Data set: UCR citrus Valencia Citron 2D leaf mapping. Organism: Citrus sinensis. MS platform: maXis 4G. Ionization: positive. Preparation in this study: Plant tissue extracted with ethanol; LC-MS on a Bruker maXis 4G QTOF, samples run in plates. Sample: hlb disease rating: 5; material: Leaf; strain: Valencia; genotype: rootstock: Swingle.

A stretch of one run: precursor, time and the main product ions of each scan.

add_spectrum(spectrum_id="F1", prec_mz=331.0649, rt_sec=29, peaks=[(84.0455,39),(111.9844,37),(117.0737,40),(121.0273,999),(131.0459,69),(139.0369,51),(149.0577,142),(150.0578,118),(152.0737,57),(168.0644,244),(177.0391,41),(180.0738,41),(193.0395,43),(200.0876,41),(205.0795,147),(215.1039,66),(227.0532,39),(228.0840,48),(295.0690,40),(298.1123,46),(317.0902,49),(329.1378,42)])

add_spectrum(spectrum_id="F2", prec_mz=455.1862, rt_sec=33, peaks=[(136.0604,999),(137.0615,85),(170.0849,37),(188.0927,52),(229.0848,27),(236.0577,21),(268.1028,974),(269.1079,235),(377.9810,26),(398.0944,21),(423.0369,22),(453.0733,21)])

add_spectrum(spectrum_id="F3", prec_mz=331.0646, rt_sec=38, peaks=[(85.0284,30),(95.0503,38),(97.0312,67),(121.0268,999),(122.0294,158),(139.0375,135),(147.0374,49),(149.0581,147),(161.0231,40),(171.0631,224),(171.1487,35),(173.0980,31),(182.0337,35),(199.1447,49),(215.9947,32),(228.0439,32),(240.1187,38),(277.1278,39),(278.9590,38),(295.0441,35),(297.0907,37),(329.0633,34)])

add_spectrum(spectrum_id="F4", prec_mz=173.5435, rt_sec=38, peaks=[(84.9573,96),(100.0377,92),(111.9756,65),(122.0207,82),(123.0163,86),(128.0307,164),(135.9881,96),(143.0017,140),(144.0063,82),(144.1015,82),(150.0064,120),(153.0319,140),(154.9605,62),(156.0115,82),(156.1045,127),(158.0114,72),(161.0053,198),(162.0377,154),(171.0413,999),(171.0731,65)])

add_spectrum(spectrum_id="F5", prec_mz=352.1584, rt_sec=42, peaks=[(86.0583,165),(87.0627,93),(117.0599,91),(121.0263,72),(127.1436,103),(145.0522,68),(158.9920,66),(160.0698,113),(184.0515,70),(191.0969,72),(202.0427,80),(230.1029,148),(248.1076,187),(263.0343,68),(266.1229,183),(317.1159,66),(325.0636,70),(336.0778,74),(349.7791,82),(350.0403,68),(350.1844,95),(352.1599,999)])

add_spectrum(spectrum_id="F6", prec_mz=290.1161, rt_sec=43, peaks=[(84.9608,105),(128.0703,133),(141.0101,278),(145.0507,77),(148.0566,77),(155.0869,136),(166.9895,179),(175.0844,89),(177.0069,80),(182.0927,86),(185.0604,80),(200.0349,197),(200.0831,999),(202.0795,145),(203.0510,89),(210.0251,83),(229.0846,151),(229.1163,99),(231.0056,114),(274.0985,351),(288.1520,83),(290.1157,885)])

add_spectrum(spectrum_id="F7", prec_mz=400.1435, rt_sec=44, peaks=[(84.0805,40),(118.0617,38),(121.0269,164),(136.0598,999),(139.0689,36),(145.0451,44),(147.0248,35),(165.0184,35),(186.0749,34),(201.0086,102),(217.1730,40),(223.0656,34),(235.0409,41),(255.0141,72),(256.0480,43),(268.1047,341),(281.0520,49),(325.0182,34),(344.0363,44),(370.0452,47),(383.1114,39),(400.1459,599)])

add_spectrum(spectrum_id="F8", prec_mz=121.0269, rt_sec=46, peaks=[(89.0621,27),(93.0720,63),(96.9924,201),(103.0515,47),(104.0571,22),(105.0481,29),(115.0066,27),(121.0267,999)])

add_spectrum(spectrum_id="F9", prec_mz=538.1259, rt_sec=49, peaks=[(120.0792,62),(121.0246,42),(177.0327,88),(184.0624,88),(185.0384,40),(188.0305,40),(195.0352,40),(231.0393,259),(232.0439,51),(233.0527,70),(255.1418,52),(289.0340,139),(306.0529,317),(307.0533,78),(334.0505,312),(346.1686,44),(409.0355,48),(409.0828,211),(451.0107,42),(492.1334,64),(536.1299,62),(538.1279,999)])

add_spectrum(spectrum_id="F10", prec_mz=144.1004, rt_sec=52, peaks=[(84.9584,70),(100.0752,102),(116.0005,52),(119.0176,50),(122.0207,72),(129.1317,46),(144.0986,999)])

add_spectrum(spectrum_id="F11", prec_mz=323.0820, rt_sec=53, peaks=[(116.0722,161),(123.0547,206),(125.0655,78),(127.0334,108),(128.0454,148),(131.0458,80),(135.0566,95),(146.0599,999),(158.0567,100),(159.0632,78),(160.0715,73),(161.0810,83),(169.0614,88),(262.9515,75),(263.0676,88),(269.1339,83),(281.0746,115),(303.0276,100),(304.0800,98),(310.9937,83),(314.8069,80),(317.0927,85)])

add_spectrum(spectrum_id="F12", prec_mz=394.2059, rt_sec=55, peaks=[(85.0273,178),(109.0264,96),(119.0819,228),(159.1142,497),(161.1270,85),(169.9877,85),(177.1284,289),(237.0316,82),(255.0309,85),(257.0091,105),(261.0625,93),(269.0914,102),(276.0596,120),(303.0161,85),(305.9956,93),(308.1682,617),(309.1790,91),(310.1723,88),(311.0115,85),(362.8284,93),(386.0417,93),(394.2087,999)])

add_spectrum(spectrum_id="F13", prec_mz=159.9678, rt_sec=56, peaks=[(79.0536,203),(113.9694,362),(115.0538,362),(117.0721,406),(119.0882,304),(126.0072,174),(128.0589,319),(131.9735,579),(135.9312,348),(140.9807,362),(141.0719,275),(141.0852,391),(141.9604,492),(144.0453,319),(144.0589,319),(146.9607,565),(157.1007,246),(159.9665,999)])

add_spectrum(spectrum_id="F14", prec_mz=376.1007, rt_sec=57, peaks=[(97.0269,56),(121.0272,60),(124.0381,57),(126.0519,26),(136.0606,999),(137.0625,55),(147.0729,25),(151.0381,59),(180.0647,38),(183.1056,22),(198.0750,110),(199.0826,25),(234.0514,28),(250.0925,35),(263.0060,21),(281.0540,22),(311.0769,26),(357.0142,27),(357.0869,26),(374.1103,137),(374.1382,118),(376.1003,507)])

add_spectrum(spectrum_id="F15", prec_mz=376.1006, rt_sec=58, peaks=[(97.0304,41),(121.0322,48),(124.0359,115),(127.0521,36),(136.0605,999),(137.0619,67),(151.0346,58),(156.0712,35),(159.0267,48),(193.0809,31),(198.0781,173),(219.0149,63),(242.0546,50),(248.0921,31),(252.0123,32),(333.0536,31),(342.4007,32),(353.0245,35),(357.0855,45),(374.1049,159),(374.1436,59),(376.0974,492)])

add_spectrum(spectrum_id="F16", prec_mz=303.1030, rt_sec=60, peaks=[(110.9880,31),(117.0492,34),(130.0868,34),(131.0774,31),(175.0583,28),(183.0075,73),(199.0632,49),(222.0327,30),(233.1301,28),(239.0341,28),(244.0706,29),(245.1330,37),(255.2552,35),(259.0916,102),(263.1638,36),(278.0611,29),(281.0046,46),(283.0818,53),(288.1497,48),(293.0867,28),(301.0592,29),(303.1038,999)])

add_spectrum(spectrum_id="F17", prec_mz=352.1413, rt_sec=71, peaks=[(85.0286,96),(105.0335,55),(117.0372,59),(121.0266,39),(136.0352,44),(144.0972,47),(157.0912,39),(163.0403,42),(171.0645,66),(188.0956,40),(193.1395,49),(203.0341,78),(224.0122,56),(231.0780,66),(236.0574,45),(247.0625,122),(276.0863,49),(293.0718,45),(308.0580,39),(341.0352,39),(350.1259,52),(352.1402,999)])

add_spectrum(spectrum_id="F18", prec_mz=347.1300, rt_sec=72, peaks=[(109.0297,23),(120.0796,26),(121.0281,124),(137.0599,35),(139.0366,25),(164.0721,26),(167.0726,28),(182.0787,49),(183.0870,27),(206.0845,28),(209.9796,36),(210.9757,24),(217.0937,26),(225.0773,39),(227.9910,43),(285.1255,66),(287.1097,26),(324.9964,27),(328.0697,25),(330.1226,24),(340.9867,30),(347.1312,999)])

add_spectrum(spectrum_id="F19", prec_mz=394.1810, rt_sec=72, peaks=[(146.0924,84),(216.0999,19),(218.1138,20),(231.0853,23),(234.0803,26),(234.1102,23),(237.0865,26),(248.1243,102),(290.1321,33),(308.1443,912),(309.1452,133),(376.2346,41),(378.2426,29),(392.0936,21),(392.1408,23),(394.1806,999)])

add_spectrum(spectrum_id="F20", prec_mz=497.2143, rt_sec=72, peaks=[(85.0251,17),(120.0799,20),(127.0362,23),(135.0555,17),(146.0590,422),(185.0995,21),(190.0498,80),(197.0877,20),(208.0613,24),(234.1078,24),(290.1597,41),(308.1684,185),(309.1757,18),(341.1463,18),(373.6565,19),(477.2075,28),(478.2027,31),(494.8867,20),(495.1218,24),(495.1582,41),(495.2174,45),(497.2122,999)])

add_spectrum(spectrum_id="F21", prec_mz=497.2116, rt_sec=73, peaks=[(127.0384,77),(145.0470,102),(146.0586,404),(147.0499,63),(157.1027,55),(190.0518,62),(249.0539,47),(267.1294,42),(280.1468,42),(290.1591,90),(308.1694,245),(309.1728,62),(332.0712,50),(363.1639,45),(384.1217,41),(396.1913,42),(473.2074,44),(486.4522,52),(494.1934,41),(494.2255,52),(495.1319,44),(497.2149,999)])

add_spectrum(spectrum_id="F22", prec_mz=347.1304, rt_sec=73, peaks=[(120.0822,116),(121.0299,179),(122.0269,134),(123.0460,114),(143.1171,186),(145.0451,132),(155.0703,269),(157.1002,112),(169.0519,92),(171.1086,119),(177.0866,148),(183.0623,526),(185.0932,150),(185.1599,181),(213.1511,190),(225.0762,477),(226.0766,168),(228.1299,92),(246.0057,99),(330.1373,128),(345.2109,137),(347.1311,999)])

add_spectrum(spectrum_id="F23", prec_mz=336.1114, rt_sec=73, peaks=[(88.0387,127),(119.0498,240),(120.0777,194),(121.0637,117),(122.0235,240),(137.0575,293),(147.0446,713),(151.0019,141),(155.0660,265),(160.0749,360),(176.8609,120),(179.0681,247),(197.0810,378),(203.0325,117),(293.0862,113),(312.1110,212),(314.0518,134),(317.1058,180),(323.0714,120),(334.0897,131),(334.1573,169),(336.1128,999)])

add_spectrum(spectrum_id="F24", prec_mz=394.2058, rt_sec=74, peaks=[(85.0275,122),(101.0592,27),(128.1047,44),(144.0996,36),(146.1167,82),(147.0442,33),(148.0450,21),(171.0633,144),(203.0373,24),(234.0747,130),(246.0820,39),(248.1501,59),(275.0542,20),(290.1574,115),(291.1623,25),(308.1687,971),(309.1727,134),(351.1580,21),(394.2044,999)])

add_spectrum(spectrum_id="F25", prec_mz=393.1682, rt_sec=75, peaks=[(85.0271,112),(130.0865,26),(143.0335,78),(144.1001,26),(146.1142,21),(148.0421,40),(171.0644,141),(189.0771,43),(203.0359,23),(232.0946,111),(233.0986,33),(246.0791,40),(247.0794,21),(264.1272,22),(290.1586,40),(292.0842,33),(308.1686,255),(309.1730,26),(391.0971,21),(391.1263,31),(391.1980,22),(393.1673,999)])

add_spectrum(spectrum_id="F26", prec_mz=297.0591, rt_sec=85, peaks=[(77.0377,53),(79.0531,36),(84.0802,46),(86.0945,230),(105.0319,999),(106.0355,66),(121.0384,38),(149.0954,52),(158.9900,56),(162.1093,48),(169.0488,37),(182.0779,61),(201.1069,36),(205.0859,38),(213.0943,38),(264.0669,244),(279.0901,37),(279.1313,37),(295.0986,77),(295.1261,71),(295.1651,127),(297.0614,292)])

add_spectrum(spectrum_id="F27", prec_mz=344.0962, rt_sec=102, peaks=[(105.0288,27),(105.0695,25),(133.1020,33),(134.0593,999),(135.0608,122),(142.9664,33),(147.0413,51),(161.1315,33),(174.0917,25),(181.0499,22),(185.0899,29),(193.0426,42),(215.1306,21),(226.0583,22),(230.0799,22),(294.0646,40),(311.0773,52),(326.0829,67),(326.1433,27),(342.0845,30),(342.1325,47),(344.0965,278)])

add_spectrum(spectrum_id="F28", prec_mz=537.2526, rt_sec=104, peaks=[(121.0291,87),(121.1012,129),(133.0476,79),(134.0421,103),(145.0460,58),(147.1139,84),(161.1344,109),(163.1104,62),(177.0563,99),(181.1208,175),(189.1246,118),(202.0847,94),(207.1360,76),(225.1498,162),(230.1197,144),(243.1581,999),(244.1595,195),(252.0841,72),(272.1283,251),(405.2062,63),(494.2023,132),(535.2357,64)])

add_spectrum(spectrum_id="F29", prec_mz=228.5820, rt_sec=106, peaks=[(126.0228,99),(127.0309,398),(131.0497,125),(153.0659,67),(157.0698,67),(159.0400,58),(166.0276,74),(167.0204,56),(170.0682,90),(172.1097,56),(185.0581,333),(185.0992,564),(186.1061,300),(187.0382,122),(199.0747,120),(207.0796,65),(209.0719,56),(212.0455,83),(213.0526,999),(214.0562,153),(227.0532,93),(227.0651,129)])

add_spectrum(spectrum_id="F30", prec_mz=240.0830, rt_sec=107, peaks=[(75.0655,99),(122.0244,73),(124.1169,96),(129.0752,64),(129.1064,96),(133.1033,96),(149.1344,91),(157.0708,123),(175.1050,64),(182.9770,76),(182.9957,61),(193.0459,76),(196.0622,70),(196.0949,187),(201.0550,67),(204.0358,91),(208.0737,158),(222.0490,67),(228.0213,91),(231.0809,96),(236.0701,82),(240.0838,999)])
